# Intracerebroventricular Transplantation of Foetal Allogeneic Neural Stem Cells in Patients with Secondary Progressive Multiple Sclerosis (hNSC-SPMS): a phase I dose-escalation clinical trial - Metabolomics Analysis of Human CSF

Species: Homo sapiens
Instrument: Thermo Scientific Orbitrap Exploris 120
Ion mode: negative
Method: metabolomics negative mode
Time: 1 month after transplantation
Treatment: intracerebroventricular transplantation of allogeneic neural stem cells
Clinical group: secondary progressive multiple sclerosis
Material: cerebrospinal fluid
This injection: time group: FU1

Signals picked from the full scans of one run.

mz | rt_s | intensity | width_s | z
179.9858 | 121 | 8.8e5 | 1 | -
272.1868 | 121 | 7.6e5 | 1 | -
318.2287 | 121 | 6.0e5 | 1 | 1
708.3486 | 121 | 5.2e5 | 1 | 3
304.2130 | 121 | 5.0e5 | 1 | -
226.1812 | 121 | 4.8e5 | 1 | -
169.0870 | 121 | 2.6e5 | 2 | -
211.1339 | 121 | 2.0e5 | 2 | -
446.1704 | 121 | 1.2e5 | 11 | -
368.2188 | 121 | 1.0e5 | 6 | -
358.1232 | 121 | 7.2e4 | 3 | -
750.5286 | 121 | 6.5e4 | 9 | -
307.1947 | 121 | 8.0e5 | 1 | 1
300.0257 | 121 | 8.0e5 | 2 | -
778.5600 | 121 | 5.7e5 | 11 | -
237.0440 | 121 | 4.4e5 | 1 | -
419.1514 | 121 | 4.0e5 | 12 | 1
335.1173 | 121 | 3.6e5 | 2 | -
445.2960 | 121 | 2.8e5 | 1 | -
291.1602 | 121 | 2.0e5 | 1 | -
358.9933 | 121 | 1.5e5 | 2 | -
381.1227 | 121 | 1.3e5 | 1 | -
656.1597 | 121 | 1.1e5 | 8 | -
449.0433 | 121 | 1.1e5 | 2 | -
870.6788 | 121 | 9.5e4 | 5 | -
790.6162 | 121 | 8.4e4 | 9 | -
393.1045 | 121 | 6.9e4 | 2 | -
337.2056 | 122 | 1.1e6 | 1 | -
830.5918 | 122 | 9.1e5 | 13 | 1
302.0591 | 122 | 4.4e5 | 1 | -
226.0247 | 122 | 3.5e5 | 1 | -
792.5321 | 122 | 3.1e5 | 9 | 1
259.1191 | 122 | 2.8e5 | 1 | -
285.1707 | 122 | 2.8e5 | 2 | -
277.1296 | 122 | 2.4e5 | 1 | -
269.0340 | 122 | 2.0e5 | 2 | -
175.0764 | 122 | 1.9e5 | 2 | -
335.1353 | 122 | 1.9e5 | 3 | -
226.0285 | 122 | 1.5e5 | 1 | -
435.2516 | 122 | 1.3e5 | 1 | -
